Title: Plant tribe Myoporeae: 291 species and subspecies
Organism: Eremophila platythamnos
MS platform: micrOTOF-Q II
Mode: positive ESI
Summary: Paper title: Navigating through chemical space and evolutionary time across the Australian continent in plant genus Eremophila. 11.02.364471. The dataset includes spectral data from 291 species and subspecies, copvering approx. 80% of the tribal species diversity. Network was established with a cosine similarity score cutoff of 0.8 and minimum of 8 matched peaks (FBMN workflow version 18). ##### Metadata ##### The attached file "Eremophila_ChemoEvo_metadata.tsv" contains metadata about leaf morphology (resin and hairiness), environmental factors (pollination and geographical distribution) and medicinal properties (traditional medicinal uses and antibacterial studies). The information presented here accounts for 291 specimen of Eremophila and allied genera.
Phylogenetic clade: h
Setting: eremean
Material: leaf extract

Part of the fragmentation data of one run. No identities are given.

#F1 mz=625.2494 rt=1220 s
strong (>30%): 608.273 607.284 581.269 566.258 565.276 539.318 539.253 538.269 521.258 305.246 287.253 161.131 147.115

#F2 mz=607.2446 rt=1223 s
strong (>30%): 589.443 588.425 547.238 305.367 301.065 289.252 287.224 257.184 248.238 135.143 119.079 81.066

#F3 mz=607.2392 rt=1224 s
strong (>30%): 588.425 547.228 301.068 288.277 287.233 271.234 253.191 245.240 243.199 197.039 187.139 173.137 171.092 149.130 135.120 109.102 93.068

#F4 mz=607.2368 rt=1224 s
strong (>30%): 588.428 548.221 302.074 301.070 287.229 159.117
medium (5-30%): 589.461 483.350 308.238 289.242 256.198 213.150 149.134 131.084 123.118 121.118 95.085

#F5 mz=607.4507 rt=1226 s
strong (>30%): 589.420 588.473 588.426 574.430 547.290 547.230 301.071 289.243 273.214 273.175 271.248 256.215 190.201 177.177 175.148 171.108 163.149 161.131 159.112 149.130 135.115 123.115 121.098 109.101 95.083 93.064 71.082

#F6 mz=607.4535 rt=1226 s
strong (>30%): 589.454 588.438 547.220 301.228 301.064 289.251 273.263 272.266 271.244 255.211 215.224 201.157 199.164 192.175 189.138 173.135 131.086 123.116 119.084 109.099 107.082 105.064 95.083
medium (5-30%): 217.188 175.148 149.138 133.100 81.066

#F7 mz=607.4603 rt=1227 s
strong (>30%): 590.509 589.447 301.212 301.068 290.253 289.240 273.221 272.248 271.239 201.156 163.157 149.130 147.119 135.129 123.118 121.100 119.084 109.099 107.083 95.083 93.068
medium (5-30%): 588.508 588.432 269.227 245.219 203.192 157.110 133.106

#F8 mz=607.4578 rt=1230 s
strong (>30%): 589.464 301.214 301.071 289.250 273.220 271.242 255.210 189.166 163.149 149.132 135.115 123.117 121.101 109.102 107.084 95.085
medium (5-30%): 607.465 590.467 319.222 302.065 272.244 215.179 177.162 175.146 161.129 147.115 133.101 81.069

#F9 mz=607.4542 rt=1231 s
strong (>30%): 589.459 301.071 289.252 273.221 271.240 189.162 163.148 149.134 147.119 135.119 123.115 119.084 109.103 95.084
medium (5-30%): 590.461 302.073 301.215 290.252 272.245 255.213 201.165 177.166 175.150 161.128 121.101 107.084 105.068 81.069

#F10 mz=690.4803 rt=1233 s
strong (>30%): 338.239 337.237
medium (5-30%): 336.175 319.230 169.120 125.095
weak (<5%): 587.458 339.228 320.231 302.224 209.148

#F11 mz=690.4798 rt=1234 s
strong (>30%): 337.235
medium (5-30%): 338.239 319.229 301.223 169.120
weak (<5%): 320.224 319.280 215.123 123.117

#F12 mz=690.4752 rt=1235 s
strong (>30%): 337.237
medium (5-30%): 338.237 319.226 301.219 169.122

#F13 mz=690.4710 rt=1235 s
strong (>30%): 337.236
medium (5-30%): 338.240 319.226
weak (<5%): 301.215

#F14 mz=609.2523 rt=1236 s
strong (>30%): 607.249 592.261 591.253 589.448 531.261 301.073 289.241 271.241 161.128 121.104 95.085
medium (5-30%): 559.251 257.153 189.167 157.969

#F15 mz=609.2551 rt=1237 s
strong (>30%): 592.284 591.256 559.214 289.247 163.150 149.132 109.094 107.046 95.087
medium (5-30%): 532.240 302.078 227.148 213.159 175.146 161.133 81.073

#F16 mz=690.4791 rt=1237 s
strong (>30%): 337.236
medium (5-30%): 338.237 319.224
weak (<5%): 169.123

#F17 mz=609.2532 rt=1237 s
strong (>30%): 592.267 591.265 531.250 301.063 271.239
medium (5-30%): 549.236 532.243 289.241 201.170 163.146 135.115

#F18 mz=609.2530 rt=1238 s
strong (>30%): 591.250
medium (5-30%): 602.573 593.260 592.261 591.418 559.262 550.250 549.243 532.246 531.308 531.225 320.221 301.260 289.242 271.246 255.250 149.129 137.133 135.108 121.105

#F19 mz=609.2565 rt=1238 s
strong (>30%): 592.257 591.259
medium (5-30%): 593.271 590.633 582.832 559.219 549.262 532.225 531.233 515.238 477.254 476.308 431.323 245.234 201.161 173.128 149.158 121.109 95.090

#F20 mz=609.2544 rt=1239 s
strong (>30%): 592.257 591.258
medium (5-30%): 593.257 559.244 550.235 549.256 531.288 531.231 516.269 515.252 287.246 275.190
weak (<5%): 591.468 503.268 301.078 223.193 123.112 109.100

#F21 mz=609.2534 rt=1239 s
strong (>30%): 592.263 591.263
medium (5-30%): 593.265 577.244 560.236 559.238 532.224 531.236 459.314
weak (<5%): 593.395 592.436 551.298 549.237 532.289 515.285 289.241 147.114 123.125 121.098

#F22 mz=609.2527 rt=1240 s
strong (>30%): 592.257 591.256
medium (5-30%): 593.313 593.258 591.429 559.225 531.247 271.225
weak (<5%): 532.267 510.834 273.223 227.115

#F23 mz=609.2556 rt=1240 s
strong (>30%): 592.260 591.258
medium (5-30%): 593.290 591.425 561.215 559.259 551.278 550.318 549.240 531.253
weak (<5%): 577.244 532.241 303.043 257.276

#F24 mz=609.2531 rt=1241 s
strong (>30%): 592.278 591.256
medium (5-30%): 593.278 577.271 560.226 559.224 549.329 532.230 531.308 531.229
weak (<5%): 598.444 577.351 271.250 137.104

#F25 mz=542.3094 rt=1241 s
strong (>30%): 378.279
medium (5-30%): 380.286 379.411 379.277 255.221 253.203 245.190 231.170 157.136 109.102

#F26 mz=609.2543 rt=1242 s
strong (>30%): 592.264 591.258
medium (5-30%): 593.262 592.515 577.231 560.242 559.230 550.262 549.220 532.228 531.238 477.301 461.681 460.247 380.140 301.068 289.248 239.250 203.200

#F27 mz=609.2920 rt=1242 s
strong (>30%): 592.260 591.254
medium (5-30%): 607.505 593.256 578.222 577.228 560.251 559.230 550.272 549.223 547.388 531.228 515.243 430.718 289.286 271.242 203.171 188.155 161.121 105.068

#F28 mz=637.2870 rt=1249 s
strong (>30%): 582.245 581.247
medium (5-30%): 617.432 604.201 582.443 525.180 393.073 331.078 319.221 302.207 301.214 273.222 271.204 255.211 189.156 149.146

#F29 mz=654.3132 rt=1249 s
strong (>30%): 638.302 637.303
medium (5-30%): 582.239 581.307 581.239 323.269 317.214 189.084 109.115

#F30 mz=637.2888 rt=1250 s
strong (>30%): 581.238
medium (5-30%): 583.260 582.354 582.260 525.169 393.083 319.220 301.214 300.232 273.211 254.216 243.210 201.177 189.161 118.088
weak (<5%): 525.262 337.028 302.218 219.139 187.146 149.092 81.067 71.048
